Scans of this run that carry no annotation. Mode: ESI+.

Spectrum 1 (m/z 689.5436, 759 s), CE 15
mz = { 689.5428, 687.6492, 669.6889, 542.6720, 660.9128, 247.2006, 671.0720, 518.3270, 521.3223, 640.7179 };
intensity = { 999, 77, 38, 26, 24, 22, 22, 21, 21, 18 };

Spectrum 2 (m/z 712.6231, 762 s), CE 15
mz = { 679.8170, 617.8781, 416.2605, 289.2140, 525.3321, 653.8456, 643.9195, 547.3521, 219.1415, 199.0895 };
intensity = { 999, 742, 695, 685, 676, 666, 638, 599, 571, 504 };

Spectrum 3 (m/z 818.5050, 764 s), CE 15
mz = { 818.5031, 184.0725, 759.4359, 760.4291, 704.2275, 759.4175, 686.9010, 761.4425, 728.6923, 737.1671 };
intensity = { 999, 510, 489, 363, 196, 178, 173, 157, 145, 143 };

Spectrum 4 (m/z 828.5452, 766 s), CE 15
mz = { 828.5439, 645.4807, 769.4728, 646.4888, 770.4751, 646.4774, 184.0737, 771.4858, 647.4892, 624.5037 };
intensity = { 999, 600, 430, 287, 252, 123, 61, 51, 45, 44 };

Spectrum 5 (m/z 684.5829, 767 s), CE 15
mz = { 461.2811, 530.8117, 450.5341, 279.2268, 538.0163, 558.6722, 389.3409, 89.0587, 412.2149, 626.7210 };
intensity = { 999, 944, 807, 684, 671, 671, 602, 588, 588, 575 };

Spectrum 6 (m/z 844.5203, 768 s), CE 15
mz = { 844.5207, 785.4463, 786.4449, 787.4509, 786.4617, 661.4633, 788.4497, 654.9211, 821.2353, 781.8813 };
intensity = { 999, 599, 200, 143, 137, 47, 32, 32, 28, 25 };

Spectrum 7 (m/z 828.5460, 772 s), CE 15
mz = { 828.5466, 645.4811, 769.4728, 646.4855, 770.4750, 623.5004, 771.4789, 146.9819, 624.5031, 647.4933 };
intensity = { 999, 687, 399, 329, 194, 80, 59, 40, 37, 34 };

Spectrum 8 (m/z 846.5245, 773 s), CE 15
mz = { 786.4504, 846.5282, 787.4609, 787.4446, 844.5194, 785.4462, 788.4569, 837.0240, 831.3110, 606.3720 };
intensity = { 999, 464, 331, 250, 157, 73, 72, 64, 64, 60 };

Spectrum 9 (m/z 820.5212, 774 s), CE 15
mz = { 820.5190, 761.4294, 761.4460, 762.4625, 795.9575, 762.4362, 759.4299, 504.3278, 801.8785, 817.8160 };
intensity = { 999, 375, 364, 363, 276, 205, 197, 177, 177, 169 };

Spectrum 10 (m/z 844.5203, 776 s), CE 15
mz = { 844.5203, 785.4469, 786.4500, 787.4551, 661.4556, 787.4366, 788.4572, 778.5284, 758.3140, 662.4528 };
intensity = { 999, 497, 295, 91, 64, 25, 25, 22, 21, 19 };

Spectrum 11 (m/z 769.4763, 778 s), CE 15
mz = { 645.4755, 645.4874, 646.4796, 769.4714, 565.8411, 709.5993, 674.4142, 359.2034, 184.0741, 646.4697 };
intensity = { 999, 821, 629, 628, 273, 267, 245, 239, 238, 226 };

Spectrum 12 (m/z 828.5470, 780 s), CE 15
mz = { 828.5468, 645.4811, 769.4733, 646.4861, 770.4763, 647.4895, 623.5038, 771.4739, 146.9825, 184.0733 };
intensity = { 999, 654, 429, 345, 243, 84, 74, 49, 47, 30 };

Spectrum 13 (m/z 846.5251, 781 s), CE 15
mz = { 786.4514, 846.5270, 787.4535, 844.5188, 788.4493, 785.4492, 623.5010, 719.4520, 567.0947, 789.4583 };
intensity = { 999, 738, 550, 165, 163, 128, 86, 70, 69, 60 };

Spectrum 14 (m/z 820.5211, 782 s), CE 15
mz = { 820.5145, 184.0725, 761.4399, 746.8682, 657.9085, 687.7565, 679.9765, 807.6739, 312.1719, 762.4409 };
intensity = { 999, 507, 454, 366, 334, 316, 270, 258, 252, 229 };

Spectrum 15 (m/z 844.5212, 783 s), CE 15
mz = { 844.5211, 785.4466, 786.4573, 786.4420, 787.4447, 661.4558, 787.4609, 788.4587, 662.4505, 86.0982 };
intensity = { 999, 474, 221, 178, 103, 57, 55, 38, 24, 22 };

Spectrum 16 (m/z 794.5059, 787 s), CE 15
mz = { 794.5015, 735.4264, 742.2208, 184.0723, 780.5436, 736.4446, 611.4504, 736.4221, 489.3041, 553.8132 };
intensity = { 999, 728, 281, 241, 186, 177, 165, 163, 161, 157 };

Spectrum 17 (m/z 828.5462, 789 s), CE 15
mz = { 828.5462, 645.4819, 769.4722, 646.4849, 770.4750, 769.4854, 771.4818, 146.9813, 647.4878, 623.5059 };
intensity = { 999, 839, 415, 362, 239, 150, 80, 71, 69, 62 };

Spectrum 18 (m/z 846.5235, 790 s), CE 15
mz = { 846.5247, 786.4531, 786.4391, 787.4601, 844.5150, 788.4565, 787.4390, 785.4340, 663.4509, 512.0657 };
intensity = { 999, 847, 284, 208, 143, 111, 95, 74, 56, 51 };

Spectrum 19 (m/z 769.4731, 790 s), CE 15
mz = { 645.4780, 769.4803, 769.4639, 646.4930, 646.4816, 645.4922, 395.7255, 667.7052, 483.2686, 146.9809 };
intensity = { 999, 545, 400, 357, 252, 203, 183, 153, 122, 116 };

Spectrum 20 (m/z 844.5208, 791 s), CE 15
mz = { 844.5226, 785.4476, 786.4485, 787.4507, 661.4551, 86.0976, 788.4553, 623.4985, 819.7230, 631.8695 };
intensity = { 999, 687, 268, 149, 80, 30, 29, 29, 29, 23 };

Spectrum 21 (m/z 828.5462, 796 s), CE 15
mz = { 828.5461, 645.4815, 769.4729, 646.4862, 770.4734, 647.4875, 623.5031, 771.4835, 146.9825, 624.5032 };
intensity = { 999, 760, 435, 371, 212, 85, 66, 62, 48, 36 };

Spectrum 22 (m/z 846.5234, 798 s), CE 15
mz = { 846.5255, 786.4502, 787.4517, 785.4480, 844.5260, 778.5327, 788.4490, 663.4561, 788.4653, 841.4131 };
intensity = { 999, 975, 473, 301, 205, 128, 121, 107, 95, 90 };

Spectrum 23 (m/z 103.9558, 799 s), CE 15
mz = { 99.2457 };
intensity = { 999 };

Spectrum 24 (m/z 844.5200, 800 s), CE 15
mz = { 844.5180, 785.4462, 786.4470, 787.4485, 661.4561, 662.4594, 828.5504, 788.4551 };
intensity = { 999, 563, 265, 131, 71, 38, 25, 23 };

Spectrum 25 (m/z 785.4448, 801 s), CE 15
mz = { 785.4407, 772.4795, 765.2324, 774.2861, 779.4748, 184.0743, 747.2561, 779.2496, 645.1488, 760.8044 };
intensity = { 999, 518, 395, 352, 333, 331, 326, 322, 292, 279 };

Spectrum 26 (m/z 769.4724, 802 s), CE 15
mz = { 645.4825, 769.4830, 769.4650, 646.4893, 735.4476, 764.2585, 623.4955, 646.4731, 542.1250, 184.0732 };
intensity = { 999, 716, 479, 335, 212, 177, 172, 165, 124, 115 };

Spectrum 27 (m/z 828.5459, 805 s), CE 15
mz = { 828.5459, 645.4815, 769.4729, 646.4847, 770.4767, 647.4907, 623.4994, 771.4814, 146.9818, 624.5033 };
intensity = { 999, 875, 451, 378, 226, 120, 85, 70, 63, 42 };

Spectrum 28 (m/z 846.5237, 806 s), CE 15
mz = { 846.5267, 786.4496, 787.4539, 788.4563, 778.5284, 785.4456, 844.5189, 662.4571, 779.5319, 595.4649 };
intensity = { 999, 734, 516, 160, 147, 138, 108, 88, 75, 50 };

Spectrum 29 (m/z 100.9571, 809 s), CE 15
mz = { 76.2844, 79.7805, 52.0072, 50.2800, 68.7838, 67.2417, 62.1753, 86.0066, 52.0262, 53.5592 };
intensity = { 999, 524, 407, 356, 356, 322, 305, 305, 271, 264 };

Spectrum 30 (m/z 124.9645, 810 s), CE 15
mz = { 77.7185, 64.6359, 62.3429, 74.5492, 72.9207, 113.8739, 72.7422, 63.2868 };
intensity = { 999, 786, 733, 733, 599, 566, 533, 500 };

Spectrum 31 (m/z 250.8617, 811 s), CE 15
mz = { 232.1238, 153.8625, 167.8606, 212.0360, 190.1006, 132.9022, 162.9113, 198.8682, 68.0237, 167.9172 };
intensity = { 999, 393, 300, 251, 200, 161, 161, 161, 148, 142 };

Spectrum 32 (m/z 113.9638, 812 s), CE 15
mz = { 89.0180, 105.9439, 83.0101, 71.9442, 77.0077, 102.8804, 63.9017, 109.0006, 101.9845, 81.9720 };
intensity = { 999, 768, 711, 666, 649, 615, 576, 553, 538, 480 };

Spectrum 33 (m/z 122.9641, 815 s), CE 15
mz = { 112.9532, 85.9453, 63.9326 };
intensity = { 999, 531, 468 };

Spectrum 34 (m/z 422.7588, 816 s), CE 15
mz = { 367.1932, 368.1924, 86.0958, 124.9983, 303.0814, 179.0368, 238.8329, 163.0182, 137.0009, 368.2050 };
intensity = { 999, 246, 112, 103, 96, 87, 78, 73, 66, 62 };

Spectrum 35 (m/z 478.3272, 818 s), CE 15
mz = { 478.3268, 419.2556, 163.0142, 124.9987, 309.9727, 242.9674, 70.0786, 340.2382, 301.0975, 277.8041 };
intensity = { 999, 167, 150, 129, 102, 100, 89, 89, 85, 80 };

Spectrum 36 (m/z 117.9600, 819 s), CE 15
mz = { 109.9281, 96.5983 };
intensity = { 999, 169 };

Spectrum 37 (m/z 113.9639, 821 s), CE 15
mz = { 108.0376, 104.0335, 69.0107, 107.9741, 110.1468, 59.8925, 112.1433, 65.0212, 102.1303, 87.0134 };
intensity = { 999, 550, 460, 380, 280, 268, 258, 247, 247, 225 };

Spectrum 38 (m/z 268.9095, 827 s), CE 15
mz = { 167.8746, 150.9163, 185.8826, 112.8988, 188.0395, 113.8877, 167.8695, 180.9221, 178.9130, 109.9681 };
intensity = { 999, 872, 564, 491, 390, 366, 271, 234, 228, 221 };

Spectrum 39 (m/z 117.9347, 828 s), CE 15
mz = { 92.1891, 97.2611, 92.2289 };
intensity = { 999, 165, 34 };

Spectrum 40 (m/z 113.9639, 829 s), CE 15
mz = { 86.9985, 87.1077, 101.8544, 73.9555, 88.8738 };
intensity = { 999, 236, 165, 135, 119 };

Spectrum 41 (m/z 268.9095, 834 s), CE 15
mz = { 264.7958, 155.8587, 158.8833, 183.9966, 213.8867, 196.8714, 243.3037, 260.1958, 128.9082, 191.9251 };
intensity = { 999, 925, 925, 925, 925, 684, 684, 684, 647, 573 };

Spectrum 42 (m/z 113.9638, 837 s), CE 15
mz = { 108.0149, 64.0014, 109.1170, 66.9153, 87.0281 };
intensity = { 999, 862, 767, 651, 634 };

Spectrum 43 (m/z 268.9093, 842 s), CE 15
mz = { 128.8712, 251.9056, 213.8870, 186.9051, 97.9703, 159.1201, 140.8745, 209.8742, 148.9200, 132.9067 };
intensity = { 999, 983, 935, 919, 854, 758, 725, 644, 628, 596 };

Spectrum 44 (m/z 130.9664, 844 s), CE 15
mz = { 98.9644 };
intensity = { 999 };

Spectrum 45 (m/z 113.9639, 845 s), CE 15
mz = { 65.0548, 91.0118, 111.9040, 66.9242, 63.9761 };
intensity = { 999, 903, 672, 667, 471 };

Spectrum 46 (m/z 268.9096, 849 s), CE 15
mz = { 192.8721, 210.8863, 132.9033, 175.1156, 244.7975, 264.8015, 166.9396, 209.8765, 184.8652, 186.8349 };
intensity = { 999, 708, 516, 430, 402, 354, 326, 319, 243, 236 };

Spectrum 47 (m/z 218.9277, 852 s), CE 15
mz = { 133.9136, 132.9060, 143.0726, 120.9542, 150.8807, 170.9356, 118.9183, 167.9220, 93.0740, 60.9865 };
intensity = { 999, 962, 500, 370, 296, 240, 213, 213, 194, 176 };

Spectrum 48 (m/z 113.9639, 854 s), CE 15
mz = { 66.9242, 111.0847, 102.1258, 65.9993, 54.9032, 58.0806, 50.0127 };
intensity = { 999, 961, 774, 741, 709, 516, 483 };

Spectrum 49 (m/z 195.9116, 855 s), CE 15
mz = { 148.9356, 120.9538, 98.0973, 96.9596, 113.9618, 89.9391, 149.9037, 156.9745, 72.9368, 114.9648 };
intensity = { 999, 706, 637, 620, 599, 497, 413, 396, 379, 357 };

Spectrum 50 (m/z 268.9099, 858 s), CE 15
mz = { 172.8618, 209.8715, 193.8745, 253.9012, 210.8825, 132.9052, 133.9153, 265.7993, 210.8782, 223.8907 };
intensity = { 999, 643, 500, 489, 435, 434, 423, 413, 391, 391 };

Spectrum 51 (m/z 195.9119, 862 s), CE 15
mz = { 120.9535, 115.9423, 101.0070, 85.1000, 124.8769, 177.8663, 71.0868, 130.0400, 102.1215, 158.9606 };
intensity = { 999, 494, 408, 398, 333, 322, 311, 311, 310, 301 };

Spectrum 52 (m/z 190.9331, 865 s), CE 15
mz = { 132.9043, 128.0142, 118.0695, 150.9142, 162.9097, 154.1315, 138.1509, 168.9240, 181.1728, 133.9292 };
intensity = { 999, 195, 180, 175, 175, 175, 161, 161, 141, 136 };

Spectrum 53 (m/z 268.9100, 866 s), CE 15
mz = { 210.8801, 252.2806, 238.7436, 155.8571, 172.8604, 192.8719, 199.8585, 193.9048, 196.8737, 133.9098 };
intensity = { 999, 783, 607, 580, 554, 541, 500, 432, 419, 391 };

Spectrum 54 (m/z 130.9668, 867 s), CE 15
mz = { 58.9592 };
intensity = { 999 };

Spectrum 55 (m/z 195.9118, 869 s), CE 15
mz = { 72.9382, 120.9528, 56.9808, 138.9621, 146.0494, 97.9715, 168.9272, 80.8796, 121.0609, 155.1153 };
intensity = { 999, 668, 282, 234, 193, 186, 179, 150, 138, 124 };

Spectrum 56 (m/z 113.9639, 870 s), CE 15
mz = { 113.9757 };
intensity = { 999 };

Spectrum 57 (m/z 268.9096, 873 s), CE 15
mz = { 210.8825, 155.8598, 141.9972, 210.8728, 145.0598, 251.8662, 251.8836, 154.8719, 264.7958, 174.8698 };
intensity = { 999, 459, 300, 270, 230, 223, 217, 204, 191, 190 };

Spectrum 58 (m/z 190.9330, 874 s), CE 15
mz = { 97.9350, 107.9631, 110.0101, 151.9145, 133.9099, 176.9668, 150.9136, 127.8872, 132.9058, 149.9068 };
intensity = { 999, 740, 482, 465, 293, 293, 276, 258, 258, 258 };

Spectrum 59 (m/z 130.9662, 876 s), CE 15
mz = { 72.9385 };
intensity = { 999 };

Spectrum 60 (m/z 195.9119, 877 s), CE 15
mz = { 72.9360, 160.0867, 132.9055, 180.9836, 120.9532, 156.9205, 163.0676, 166.9079, 65.0672, 148.9341 };
intensity = { 999, 965, 860, 737, 718, 632, 614, 614, 490, 474 };

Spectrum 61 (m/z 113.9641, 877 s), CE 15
mz = { 50.5989, 96.6729 };
intensity = { 999, 254 };

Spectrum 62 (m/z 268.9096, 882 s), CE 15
mz = { 210.8833, 121.0258, 155.8620, 145.9233, 182.9338, 156.8942, 95.1246, 124.9762, 214.8968, 64.0271 };
intensity = { 999, 669, 546, 474, 453, 422, 412, 402, 371, 350 };

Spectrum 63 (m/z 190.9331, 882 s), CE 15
mz = { 132.9050, 108.0568, 159.9450, 107.0517, 134.9022, 164.9294, 132.8993, 130.9088, 179.8645, 78.8891 };
intensity = { 999, 577, 542, 494, 439, 392, 360, 323, 323, 276 };

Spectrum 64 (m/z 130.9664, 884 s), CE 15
mz = { 115.9652 };
intensity = { 999 };

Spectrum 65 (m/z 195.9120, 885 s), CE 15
mz = { 120.9553, 168.9129, 176.9494, 118.9187, 75.0336, 131.9158, 138.9529, 133.8856, 138.9659, 129.9494 };
intensity = { 999, 791, 697, 482, 469, 389, 375, 349, 322, 308 };

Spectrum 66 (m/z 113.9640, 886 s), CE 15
mz = { 109.5542, 74.3141, 113.9618 };
intensity = { 999, 461, 399 };

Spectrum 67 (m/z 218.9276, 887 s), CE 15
mz = { 132.9052, 130.9247, 148.9170, 84.9615, 133.9127, 148.9286, 140.9570, 178.9105, 162.0010, 204.0804 };
intensity = { 999, 934, 819, 770, 606, 540, 508, 508, 442, 442 };

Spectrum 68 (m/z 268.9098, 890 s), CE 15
mz = { 210.8780, 132.9041, 210.8833, 132.8995, 193.8680, 74.9852, 172.0579, 127.8891, 80.9562, 174.1760 };
intensity = { 999, 719, 488, 445, 444, 432, 432, 421, 398, 387 };

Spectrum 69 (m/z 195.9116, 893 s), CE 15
mz = { 78.9881, 190.9848, 180.2194, 179.9913, 187.9329, 132.9045, 134.0962, 176.9054, 86.9490, 138.9608 };
intensity = { 999, 730, 596, 577, 519, 500, 402, 384, 365, 346 };

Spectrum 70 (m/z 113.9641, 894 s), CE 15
mz = { 74.6576, 110.4855, 70.0037 };
intensity = { 999, 500, 269 };

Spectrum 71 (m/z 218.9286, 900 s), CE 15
mz = { 132.9018, 72.9376, 133.9112, 217.0868, 150.1286, 192.8833, 128.9104, 111.8918, 167.8053, 136.9331 };
intensity = { 999, 538, 474, 474, 397, 332, 282, 269, 218, 189 };

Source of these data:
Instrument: Waters SYNAPT G2-S
